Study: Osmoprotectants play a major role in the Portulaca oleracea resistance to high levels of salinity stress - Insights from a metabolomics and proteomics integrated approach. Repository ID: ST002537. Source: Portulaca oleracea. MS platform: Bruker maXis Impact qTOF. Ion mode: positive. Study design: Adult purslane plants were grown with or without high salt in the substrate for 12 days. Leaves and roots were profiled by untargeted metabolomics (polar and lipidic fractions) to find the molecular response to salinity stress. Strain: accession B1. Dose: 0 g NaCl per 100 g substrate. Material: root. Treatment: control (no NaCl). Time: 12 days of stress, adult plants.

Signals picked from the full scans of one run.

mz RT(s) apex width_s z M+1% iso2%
324.2 171 8.4e2 6 - - -
795.6 172 2.3e3 7 - - -
409.4 172 2.2e3 5 1 42 -
838.6 172 1.0e3 4 - - -
839.1 172 9.6e2 6 - - -
359.3 172 9.3e2 32 - - -
378.9 172 8.8e2 5 - - -
301.1 172 1.5e3 4 - - -
506.9 172 8.3e2 2 - - -
436.3 173 1.2e3 21 - - -
602.4 173 9.2e2 6 - - -
331.9 173 8.8e2 14 - - -
371.3 173 2.4e3 5 - - -
604.8 173 8.4e2 4 - - -
705.5 173 8.2e2 7 - - -
758.9 173 8.2e2 9 - - -
492.8 174 9.9e2 13 - - -
286.1 174 9.8e2 6 - - -
781.1 174 9.6e2 10 - - -
577.4 175 1.2e3 8 - - -
735.4 175 1.1e3 6 - - -
295.3 175 8.8e2 5 - - -
362.9 175 1.1e3 8 - - -
730.5 176 1.1e3 12 - - -
1177.9 176 1.6e3 6 - - -
667.4 176 1.5e3 8 - - -
739.5 176 1.1e3 3 - - -
1191.8 176 9.7e2 3 1 70 -
955.6 177 1.5e3 6 1 62 -
596.5 177 1.4e3 8 - - -
1145.8 177 1.0e3 7 1 65 -
989.7 177 1.3e3 9 1 77 -
1013.2 177 9.5e2 7 - - -
867.6 177 9.0e2 29 - - -
371.3 178 1.9e3 3 - - -
463.3 178 1.2e3 6 - - -
313.3 178 8.4e2 4 - - -
468.4 178 8.2e2 11 - - -
531.4 178 9.0e2 7 - - -
414.3 179 1.6e3 6 - - -
461.4 179 1.1e3 4 - - -
353.3 179 8.3e2 4 - - -
470.4 180 1.4e3 7 - - -
955.2 180 8.9e2 8 - - -
597.4 180 2.0e3 7 1 44 -
451.4 180 9.2e2 8 - - -
486.3 180 8.8e2 4 - - -
467.3 181 1.3e3 10 - - -
592.5 181 1.3e3 7 1 56 -
523.9 181 1.2e3 27 - - -
437.3 181 1.1e3 7 - - -
430.9 181 9.5e2 16 - - -
690.5 181 9.0e2 7 - - -
307.2 181 2.4e3 2 - - -
371.3 181 2.1e3 3 - - -
407.3 181 1.3e3 11 - - -
453.3 181 1.1e3 11 - - -
838.6 181 8.6e2 19 - - -
327.2 182 2.0e3 4 - - -
613.4 182 1.3e3 8 - - -
485.3 182 1.9e3 10 - - -
301.1 183 2.1e3 7 - - -
535.3 183 1.2e3 7 - - -
714.5 183 2.4e3 7 1 44 -
467.3 183 1.2e3 17 - - -
954.7 183 1.1e3 23 - - -
623.0 183 9.5e2 16 - - -
295.3 183 9.2e2 3 - - -
965.6 183 8.8e2 14 - - -
327.2 184 1.5e3 4 - - -
468.4 184 9.3e2 7 - - -
461.4 184 8.7e2 4 - - -
758.9 184 8.9e2 24 - - -
741.5 185 2.1e3 7 1 41 -
295.3 185 9.8e2 4 - - -
330.2 186 9.7e2 5 - - -
371.3 186 2.2e3 3 - - -
362.9 186 1.4e3 9 - - -
896.6 186 9.2e2 20 - - -
430.9 186 8.6e2 7 - - -
301.1 188 1.7e3 6 - - -
778.5 188 1.5e3 9 1 55 -
601.4 188 9.6e2 7 - - -
983.7 188 8.2e2 22 - - -
604.8 188 1.3e3 33 - - -
759.6 188 1.0e3 9 - - -
739.5 188 8.9e2 6 - - -
371.3 189 2.2e3 9 - - -
327.2 189 1.7e3 12 - - -
778.2 189 8.6e2 20 - - -
925.7 189 8.5e2 10 - - -
960.0 189 1.0e3 5 - - -
751.5 189 1.0e3 12 - - -
804.6 190 2.2e3 10 1 52 -
820.5 190 9.1e2 5 - - -
940.5 190 8.2e2 9 - - -
490.9 190 1.3e3 41 - - -
700.8 190 9.8e2 35 - - -
960.7 190 9.6e2 16 - - -
406.3 191 1.1e3 25 - - -
323.1 191 2.5e3 9 - - -
307.2 191 2.4e3 16 - - -
360.3 191 1.1e3 17 - - -
775.5 191 1.1e3 7 1 69 -
295.3 192 1.0e3 5 - - -
692.5 192 1.4e3 11 - - -
341.3 192 8.7e2 9 - - -
430.9 192 8.4e2 6 - - -
353.3 193 1.1e3 37 - - -
693.5 193 1.1e3 5 - - -
465.4 193 1.0e3 4 - - -
897.1 193 9.4e2 8 - - -
483.4 193 9.3e2 16 - - -
286.1 194 1.0e3 13 - - -
339.3 194 9.6e2 9 - - -
436.3 194 9.6e2 18 - - -
466.4 194 9.3e2 7 - - -
817.5 194 1.6e3 7 - - -
451.4 194 1.5e3 10 - - -
430.4 194 1.5e3 7 - - -
759.2 194 9.3e2 10 - - -
495.8 195 1.0e3 5 - - -
354.3 195 1.4e3 45 - - -
362.9 195 1.4e3 12 - - -
308.2 195 8.4e2 9 - - -
803.6 196 8.9e2 7 - - -
817.5 196 2.5e3 4 1 56 -
509.8 197 1.2e3 25 - - -
489.8 197 9.7e2 4 - - -
984.2 197 8.2e2 10 - - -
465.4 197 2.5e3 7 - - -
836.3 197 1.1e3 12 - - -
444.4 197 1.0e3 5 - - -
781.1 197 9.9e2 7 - - -
910.7 197 9.2e2 8 1 86 -
443.4 198 1.6e3 9 - - -
430.9 198 1.0e3 7 - - -
323.2 198 2.4e3 4 - - -
461.4 198 1.3e3 13 1 38 -
481.4 198 1.2e3 9 - - -
327.1 199 1.5e3 22 - - -
339.3 199 1.3e3 16 - - -
378.9 199 9.1e2 14 - - -
915.6 199 1.1e3 8 - - -
295.9 201 1.1e3 20 - - -
307.2 201 2.1e3 4 - - -
778.2 201 9.2e2 3 - - -
623.0 202 1.4e3 16 - - -
362.9 202 1.4e3 5 - - -
299.9 202 1.2e3 20 - - -
301.1 202 2.2e3 17 - - -
371.3 203 2.3e3 7 - - -
293.2 203 1.4e3 10 - - -
307.2 204 2.5e3 4 - - -
310.9 204 1.5e3 31 - - -
681.5 204 9.1e2 38 - - -
506.9 204 8.9e2 5 - - -
306.1 204 1.4e3 20 - - -
550.6 204 1.1e3 14 - - -
482.4 204 1.0e3 14 - - -
523.9 204 9.4e2 5 - - -
770.6 205 1.6e3 13 - - -
425.4 205 1.1e3 14 - - -
323.1 206 2.5e3 5 - - -
362.9 206 1.1e3 5 - - -
432.3 206 1.1e3 4 - - -
732.6 206 8.6e2 9 - - -
327.2 207 1.8e3 9 - - -
897.1 207 9.6e2 8 - - -
479.4 207 9.4e2 3 - - -
371.3 207 2.2e3 4 - - -
941.6 207 1.7e3 9 1 51 -
738.5 208 1.3e3 9 - - -
642.8 208 1.1e3 8 - - -
397.3 208 9.7e2 11 - - -
449.4 208 1.1e3 3 - - -
368.4 208 1.0e3 9 - - -
301.1 209 1.6e3 4 - - -
425.4 209 9.9e2 6 - - -
377.3 209 1.1e3 8 - - -
720.6 209 1.0e3 9 - - -
739.5 209 8.9e2 10 - - -
896.6 210 1.1e3 10 - - -
295.3 210 9.6e2 8 - - -
371.3 210 2.2e3 4 - - -
449.4 210 1.9e3 4 - - -
362.9 210 1.1e3 4 - - -
465.4 211 2.4e3 6 1 39 -
481.4 211 1.6e3 8 - - -
324.1 211 1.0e3 11 - - -
439.4 211 8.9e2 5 - - -
781.1 211 8.6e2 3 - - -
443.4 211 1.9e3 7 1 31 -
760.5 211 1.0e3 7 - - -
286.1 211 8.4e2 16 - - -
642.5 211 8.4e2 16 - - -
489.8 212 1.3e3 14 - - -
430.9 212 1.0e3 12 - - -
371.3 213 2.2e3 5 - - -
490.9 213 1.0e3 9 - - -
